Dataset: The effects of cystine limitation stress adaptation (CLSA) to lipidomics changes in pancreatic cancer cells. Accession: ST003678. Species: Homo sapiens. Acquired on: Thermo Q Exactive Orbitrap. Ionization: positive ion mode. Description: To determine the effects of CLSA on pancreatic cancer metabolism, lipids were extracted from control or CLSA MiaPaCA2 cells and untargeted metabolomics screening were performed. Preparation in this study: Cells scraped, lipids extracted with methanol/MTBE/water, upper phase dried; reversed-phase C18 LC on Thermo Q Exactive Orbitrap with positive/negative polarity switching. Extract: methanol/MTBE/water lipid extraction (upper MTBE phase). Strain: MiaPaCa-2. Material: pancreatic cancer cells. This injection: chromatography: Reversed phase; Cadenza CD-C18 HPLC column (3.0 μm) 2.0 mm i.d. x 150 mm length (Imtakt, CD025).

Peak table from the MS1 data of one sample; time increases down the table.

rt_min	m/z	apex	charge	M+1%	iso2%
21.82	688.5870	1.8e6	-	-	-
21.82	944.7029	1.8e6	1	72	-
21.82	789.3342	1.7e6	1	69	-
21.82	787.9191	1.7e6	-	-	-
21.82	804.5746	1.5e6	-	-	-
21.82	846.6702	1.2e6	-	-	-
21.82	183.1857	5.5e5	-	-	-
21.82	292.1755	4.5e5	-	-	-
21.86	810.5985	5.5e6	1	65	-
21.86	768.5900	5.3e6	1	42	-
21.86	822.6004	5.0e6	1	58	-
21.86	889.7365	3.2e6	1	55	-
21.86	197.1526	2.5e6	-	-	-
21.86	799.6064	2.2e6	2	158	-
21.86	618.5459	2.2e6	-	-	-
21.86	197.4035	6.0e5	-	-	-
21.86	332.1706	3.3e5	-	-	-
21.88	846.6355	2.1e6	-	-	-
21.88	874.6686	1.5e6	-	-	-
21.92	572.5250	4.6e6	1	39	-
21.92	662.5717	4.2e6	-	-	-
21.92	848.6142	1.0e6	1	49	-
21.94	970.7199	5.5e6	1	65	17
21.94	822.6369	3.5e6	1	63	-
21.94	732.5878	2.8e6	-	-	-
21.94	806.6062	1.6e6	-	-	-
21.99	786.5993	1.9e6	1	80	-
21.99	190.6486	1.5e6	-	-	-
21.99	810.6355	1.2e6	-	-	-
22.04	754.5751	5.7e6	1	58	-
22.04	784.5836	4.1e6	1	49	-
22.04	757.5941	2.9e6	-	-	-
22.04	863.7215	2.6e6	1	51	-
22.04	672.5927	2.0e6	1	67	-
22.09	718.5746	2.5e6	-	-	-
22.09	388.2696	9.4e5	-	-	-
22.09	288.2171	8.5e5	-	-	-
22.15	796.5855	4.0e6	-	-	-
22.15	808.6214	3.2e6	1	39	-
22.15	892.6793	2.9e6	1	58	-
22.15	918.6885	2.0e6	-	-	-
22.15	404.2646	1.7e6	-	-	-
22.15	204.1232	1.5e6	-	-	-
22.15	374.2537	1.4e6	-	-	-
22.15	360.2379	1.2e6	-	-	-
22.15	446.3117	1.2e6	-	-	-
22.15	376.2696	1.0e6	-	-	-
22.15	402.2854	9.7e5	-	-	-
22.15	419.2827	6.1e5	-	-	-
22.15	272.1857	4.9e5	-	-	-
22.20	144.1748	5.4e6	-	-	-
22.20	688.6244	5.2e6	1	60	-
22.20	704.6553	4.8e6	-	-	-
22.20	638.6563	4.0e6	-	-	-
22.20	702.6400	3.7e6	-	-	-
22.20	716.6555	3.4e6	-	-	-
22.20	798.6002	3.0e6	-	-	-
22.20	603.5347	2.2e6	-	-	-
22.20	782.6498	2.0e6	-	-	-
22.25	716.5596	2.2e6	1	54	-
22.25	596.5616	1.2e6	-	-	-
22.25	218.1388	7.2e5	-	-	-
22.25	187.0966	3.6e5	-	-	-
22.30	768.5518	4.2e6	1	43	7
22.30	805.6430	2.5e6	1	40	-
22.30	833.6763	1.9e6	1	51	-
22.30	186.6408	1.3e6	-	-	-
22.34	808.6665	4.5e6	1	58	17
22.34	819.6586	1.6e6	-	-	-
22.34	605.5365	1.6e6	-	-	-
22.39	844.6068	5.3e6	1	55	-
22.39	912.7083	3.5e6	1	66	-
22.39	910.6380	2.0e6	-	-	-
22.39	804.5900	1.7e6	-	-	-
22.39	837.6853	1.3e6	-	-	-
22.45	570.5461	5.4e6	1	37	-
22.45	822.6378	5.0e6	1	61	-
22.45	798.6374	4.4e6	1	47	-
22.45	746.6644	3.8e6	1	64	-
22.45	654.6397	2.6e6	-	-	-
22.45	290.1600	1.6e6	-	-	-
22.45	854.6638	1.1e6	1	34	-
22.45	553.5200	9.7e5	-	-	-
22.45	188.1283	7.4e5	-	-	-
22.45	360.2018	7.4e5	-	-	-
22.45	374.2177	6.6e5	-	-	-
22.45	364.2570	5.4e5	-	-	-
22.45	338.1811	4.1e5	-	-	-
22.50	680.6198	5.2e6	1	41	-
22.50	718.5746	5.1e6	1	46	-
22.50	694.6352	3.5e6	1	55	-
22.50	708.6502	3.3e6	1	50	-
22.50	544.5305	2.1e6	-	-	-
22.50	688.5882	2.0e6	1	53	-
22.50	643.5278	1.8e6	-	-	-
22.50	260.1494	1.1e6	-	-	-
22.50	194.1542	1.0e6	-	-	-
22.50	659.5025	8.6e5	-	-	-
22.50	787.6691	8.0e5	1	60	-
22.50	622.5774	7.9e5	-	-	-
22.50	230.2116	6.8e5	-	-	-
22.50	376.1969	5.6e5	-	-	-
22.50	604.5372	5.2e5	-	-	-
22.50	666.6022	5.2e5	-	-	-
22.50	276.1443	5.1e5	-	-	-
22.50	185.1731	4.7e5	-	-	-
22.50	338.3415	4.6e5	-	-	-
22.50	155.1067	4.5e5	-	-	-
22.50	352.1967	4.4e5	-	-	-
22.56	795.4753	5.2e6	-	-	-
22.56	781.4600	5.1e6	-	-	-
22.56	322.1862	3.2e6	1	8	-
22.56	756.6351	2.4e6	1	43	-
22.56	376.2331	2.4e6	-	-	-
22.56	364.2331	1.8e6	-	-	-
22.56	392.2282	1.8e6	-	-	-
22.56	167.1544	1.7e6	-	-	-
22.56	209.2014	1.4e6	-	-	-
22.56	320.2069	1.3e6	-	-	-
22.56	304.1756	1.3e6	-	-	-
22.56	332.2068	1.2e6	-	-	-
22.56	244.1909	1.1e6	-	-	-
22.56	274.1650	1.0e6	-	-	-
22.56	318.2277	9.4e5	-	-	-
22.56	166.1228	9.2e5	-	-	-
22.56	464.3740	8.6e5	-	-	-
22.56	227.2483	8.2e5	-	-	-
22.56	327.0084	7.9e5	-	-	-
22.56	358.2225	6.8e5	-	-	-
22.56	316.1758	6.5e5	-	-	-
22.56	184.2062	6.3e5	-	-	-
22.56	319.1947	5.8e5	-	-	-
22.56	260.1858	5.6e5	-	-	-
22.56	324.2022	5.4e5	-	-	-
22.56	272.2222	5.2e5	-	-	-
22.56	280.1759	5.0e5	-	-	-
22.56	462.2703	5.0e5	-	-	-
22.56	195.1858	4.9e5	-	-	-
22.56	314.1965	4.6e5	-	-	-
22.61	378.2124	5.0e6	1	14	-
22.61	958.7191	4.4e6	-	-	-
22.61	362.2174	3.3e6	1	20	-
22.61	801.6550	3.2e6	-	-	-
22.61	876.6845	2.4e6	1	60	-
22.61	306.1912	2.0e6	-	-	-
22.61	436.2546	1.6e6	-	-	-
22.61	278.1600	1.5e6	-	-	-
22.61	452.2492	1.3e6	1	22	-
22.61	288.1807	1.2e6	-	-	-
22.61	302.1963	1.2e6	-	-	-
22.61	1233.0936	1.0e6	1	65	-
22.61	180.1384	9.9e5	-	-	-
22.61	308.2070	9.9e5	-	-	-
22.61	380.2282	9.8e5	-	-	-
22.61	304.2120	9.0e5	-	-	-
22.61	335.1895	9.0e5	-	-	-
22.61	266.1600	8.7e5	-	-	-
22.61	364.1967	7.7e5	-	-	-
22.61	850.6311	7.0e5	-	-	-
22.61	825.6194	7.0e5	-	-	-
22.61	418.2439	6.8e5	-	-	-
22.61	185.2015	6.6e5	-	-	-
22.61	405.2681	6.6e5	-	-	-
22.61	320.1707	6.0e5	-	-	-
22.61	300.1809	3.8e5	-	-	-
22.67	1207.0791	5.7e6	1	87	-
22.67	617.5119	5.6e6	1	41	-
22.67	339.2884	4.5e6	1	16	-
22.67	1212.0346	3.5e6	1	79	-
22.67	577.5161	3.3e6	1	49	-
22.67	806.6057	2.5e6	1	51	-
22.67	633.4857	1.8e6	1	39	-
22.67	653.5835	1.4e6	-	-	-
22.67	744.5908	1.2e6	1	29	-
22.72	818.5909	5.0e6	1	42	13
22.72	664.5880	4.3e6	1	44	-
22.72	596.5616	4.3e6	1	46	-
22.72	813.6850	2.1e6	1	57	-
22.72	680.6546	1.3e6	-	-	-
22.72	344.2070	3.6e5	-	-	-
22.72	579.5342	3.4e5	-	-	-
22.72	182.1541	3.4e5	-	-	-
22.76	1181.0637	1.9e6	-	-	-
22.76	825.6874	1.5e6	-	-	-
22.76	734.5709	1.0e6	1	28	-
22.76	748.6806	8.1e5	-	-	-
22.86	591.4963	5.5e6	-	-	-
22.86	756.5908	3.3e6	1	53	-
22.86	551.5014	2.6e6	-	-	-
22.86	183.1858	1.0e6	-	-	-
22.86	408.2232	8.7e5	-	-	-
22.86	450.2703	8.0e5	-	-	-
22.86	504.3538	7.2e5	-	-	-
22.86	794.6071	6.9e5	-	-	-
22.86	154.1592	6.1e5	-	-	-
22.86	272.1495	6.0e5	-	-	-
22.91	780.5904	5.9e6	1	52	-
22.91	776.6156	4.1e6	1	63	-
22.91	828.6920	3.4e6	-	-	-
22.91	808.6221	3.0e6	1	53	-
22.91	824.6160	2.4e6	-	-	-
22.91	390.2488	1.6e6	-	-	-
22.91	400.2698	1.1e6	-	-	-
22.91	478.3018	8.8e5	-	-	-
22.91	171.1574	6.1e5	-	-	-
22.91	403.2888	5.3e5	-	-	-
22.91	153.0911	5.1e5	-	-	-
22.91	328.2486	4.8e5	-	-	-
22.91	314.2327	4.8e5	-	-	-
22.97	798.6005	3.0e6	1	51	-
22.97	448.2909	2.3e6	-	-	-
22.97	796.6201	1.7e6	1	45	-
22.97	348.2382	1.6e6	-	-	-
22.97	376.2695	1.6e6	-	-	-
22.97	761.6533	1.3e6	1	69	-
22.97	476.3222	1.2e6	1	17	-
22.97	832.6924	1.1e6	-	-	-
22.97	386.2540	9.2e5	-	-	-
22.97	460.2911	8.7e5	-	-	-
22.97	404.3010	7.9e5	-	-	-
22.97	430.3165	7.7e5	-	-	-
22.97	364.2697	7.3e5	-	-	-
22.97	170.1905	6.2e5	-	-	-
22.97	444.2961	6.2e5	-	-	-
22.97	532.3488	6.0e5	-	-	-
22.97	518.3330	5.9e5	-	-	-
22.97	358.2225	4.7e5	-	-	-
22.97	521.3516	4.6e5	-	-	-
22.97	414.2854	4.5e5	-	-	-
22.97	372.2383	4.2e5	-	-	-
22.97	361.2415	4.1e5	-	-	-
22.97	345.2469	4.0e5	-	-	-
22.97	378.3005	3.9e5	-	-	-
22.97	389.2729	3.9e5	-	-	-
23.02	796.6661	5.1e6	1	49	13
23.02	432.2960	1.7e6	1	31	-
23.02	217.1072	1.0e6	-	-	-
23.02	446.2755	6.5e5	-	-	-
23.02	408.2962	6.4e5	-	-	-
23.02	408.2597	4.9e5	-	-	-
23.02	366.2492	4.5e5	-	-	-
23.02	289.1647	4.2e5	-	-	-
23.08	758.6057	4.2e6	1	60	11
23.08	892.6793	3.9e6	1	70	-
23.08	622.5775	2.0e6	1	28	-
23.08	1193.8471	1.3e6	1	46	-
23.08	918.6953	1.2e6	1	61	-
23.08	752.5575	9.1e5	-	-	-
23.08	831.6951	7.6e5	-	-	-
23.08	246.1338	7.3e5	-	-	-
23.08	316.2486	7.2e5	-	-	-
23.08	244.1545	6.1e5	-	-	-
23.08	227.1279	5.2e5	-	-	-
23.13	773.6537	4.5e6	-	-	-
23.13	770.6042	2.9e6	1	63	-
23.13	806.6756	1.3e6	-	-	-
23.13	226.2280	4.8e5	-	-	-
23.19	1156.7702	2.1e6	1	63	-
23.19	460.3272	7.0e5	-	-	-
23.19	223.2171	6.0e5	-	-	-
23.19	375.2573	4.3e5	-	-	-
23.19	255.1591	4.3e5	-	-	-
23.19	396.2233	4.0e5	-	-	-
23.24	906.2595	3.5e6	1	84	80
23.24	620.5982	3.4e6	1	43	-
23.24	782.6060	3.2e6	1	52	-
23.24	674.6082	2.1e6	1	38	-
23.24	169.0861	1.7e6	-	-	-
23.24	378.2488	1.6e6	-	-	-
23.24	360.2381	1.4e6	-	-	-
23.24	721.7178	1.4e6	1	54	-
23.24	808.6216	1.3e6	-	-	-
23.24	322.2226	7.0e5	-	-	-
23.24	490.3017	5.9e5	-	-	-
23.24	336.2382	5.9e5	-	-	-
23.24	534.3280	5.8e5	-	-	-
23.24	360.2746	5.3e5	-	-	-
23.24	502.3381	5.0e5	-	-	-
23.24	450.3583	5.0e5	-	-	-
23.24	421.2991	4.4e5	-	-	-
23.24	494.3328	4.3e5	-	-	-
23.24	213.2043	3.7e5	-	-	-
23.24	384.2748	3.4e5	-	-	-
23.30	747.7342	5.1e6	1	56	13
23.30	826.6684	4.9e6	1	58	16
23.30	462.3065	3.2e6	1	29	-
23.30	664.5879	2.9e6	1	59	-
23.30	406.2804	2.8e6	1	21	-
23.30	600.5567	2.4e6	1	40	-
23.30	705.6880	2.1e6	1	42	26
23.30	733.7188	1.5e6	1	62	-
23.30	719.7028	1.5e6	-	-	-
23.30	748.6801	1.4e6	1	71	-
23.30	684.6508	1.2e6	1	40	-
23.30	422.2755	1.1e6	-	-	-
23.30	334.2225	1.0e6	-	-	-
23.30	330.2276	1.0e6	-	-	-
23.30	506.3330	7.6e5	-	-	-
23.30	758.7013	7.6e5	-	-	-
23.30	690.6032	7.1e5	1	29	-
23.30	492.4052	7.0e5	-	-	-
23.30	416.2646	7.0e5	-	-	-
23.30	865.6868	6.9e5	-	-	-
23.30	628.6023	6.8e5	-	-	-
23.30	450.2701	6.8e5	-	-	-
23.30	480.3174	6.5e5	-	-	-
23.30	464.2858	6.4e5	-	-	-
23.30	448.3274	6.2e5	-	-	-
23.30	508.3123	6.2e5	-	-	-
23.30	171.1017	5.5e5	-	-	-
23.30	342.2277	5.3e5	-	-	-
23.30	164.1436	5.1e5	-	-	-
23.30	185.1732	4.7e5	-	-	-
23.30	330.2641	4.6e5	-	-	-
23.30	244.2273	4.4e5	-	-	-
23.30	492.2811	3.9e5	-	-	-
23.30	864.6461	3.9e5	-	-	-
23.30	377.2368	3.8e5	-	-	-
23.30	163.1330	3.8e5	-	-	-
23.30	152.0707	3.7e5	-	-	-
23.35	704.5591	3.5e6	-	-	-
23.35	652.5879	3.0e6	1	43	-
23.35	374.2539	2.2e6	-	-	-
23.35	672.5934	2.1e6	-	-	-
23.35	754.5726	1.5e6	1	47	-
23.35	350.2538	1.3e6	-	-	-
23.35	492.3173	1.2e6	-	-	-
23.35	833.7107	1.0e6	1	58	-
23.35	536.3436	9.1e5	-	-	-
23.35	584.5617	8.6e5	-	-	-
23.35	374.2905	7.2e5	-	-	-
23.35	416.3009	7.1e5	-	-	-
23.35	450.3064	6.4e5	-	-	-
23.35	356.2433	6.1e5	-	-	-
23.35	430.2804	6.0e5	-	-	-
23.35	430.3167	5.6e5	-	-	-
23.35	668.6557	5.4e5	-	-	-
23.35	490.3382	5.3e5	-	-	-
23.35	737.6851	4.9e5	-	-	-
23.35	348.2747	4.8e5	-	-	-
23.35	838.6297	4.7e5	-	-	-
23.35	488.3226	4.6e5	-	-	-
23.35	447.3151	4.5e5	-	-	-
23.35	199.2171	4.3e5	-	-	-
23.35	566.3541	4.0e5	-	-	-
23.35	670.6346	3.9e5	-	-	-
23.35	227.2119	3.8e5	-	-	-
23.35	141.0910	3.5e5	-	-	-
23.41	690.6415	3.6e6	-	-	-
23.41	404.2645	2.8e6	-	-	-
23.41	279.1591	1.4e6	-	-	-
23.41	290.1963	8.4e5	-	-	-
23.41	476.2859	6.9e5	-	-	-
23.41	786.6366	6.3e5	-	-	-
23.41	394.2440	5.4e5	-	-	-
23.41	448.2546	4.7e5	-	-	-
23.41	390.2127	4.5e5	-	-	-
23.41	391.2525	4.4e5	-	-	-
23.41	276.1809	4.2e5	-	-	-
23.41	510.2918	4.1e5	-	-	-
23.41	300.2172	4.1e5	-	-	-
23.41	241.2640	3.8e5	-	-	-
23.41	550.3587	3.3e5	-	-	-
23.46	868.6792	5.9e6	1	48	14
23.46	626.5723	5.8e6	1	41	-
23.46	850.6329	4.1e6	1	67	-
23.46	758.6058	3.2e6	1	48	-
23.46	710.6662	2.6e6	1	47	-
23.46	876.6466	1.2e6	-	-	-
23.46	895.6988	7.9e5	-	-	-
23.46	215.1280	6.2e5	-	-	-
23.52	902.7001	2.5e6	-	-	-
23.52	762.6373	2.4e6	-	-	-
23.52	171.1493	1.2e6	-	-	-
23.52	695.7040	7.2e5	-	-	-
23.57	824.6752	2.2e6	2	95	-
23.59	594.5823	3.8e6	1	60	-
23.59	852.6839	2.8e6	1	50	-
23.59	620.5982	2.2e6	-	-	-
23.59	203.4196	1.9e6	-	-	-
23.59	1108.7720	1.6e6	-	-	-
23.59	894.6947	1.5e6	-	-	-
23.59	998.7508	1.1e6	-	-	-
23.59	203.6705	5.5e5	-	-	-
23.59	264.1444	3.6e5	-	-	-
23.64	760.5856	4.9e6	-	-	-
23.64	788.6511	4.5e6	1	53	-
23.64	786.6007	1.7e6	-	-	-
23.64	838.6697	1.4e6	-	-	-
23.64	156.1578	4.7e5	-	-	-
23.69	235.1694	6.9e5	-	-	-
23.73	232.1545	1.2e6	-	-	-
23.73	578.3907	3.5e5	-	-	-
23.73	187.0967	3.5e5	-	-	-
23.78	824.6170	3.4e6	1	50	-
23.78	600.5566	3.0e6	-	-	-
23.78	784.6218	2.2e6	1	47	-
23.78	408.2232	1.0e6	-	-	-
23.78	782.6069	7.4e5	1	53	-
23.78	202.1803	6.7e5	-	-	-
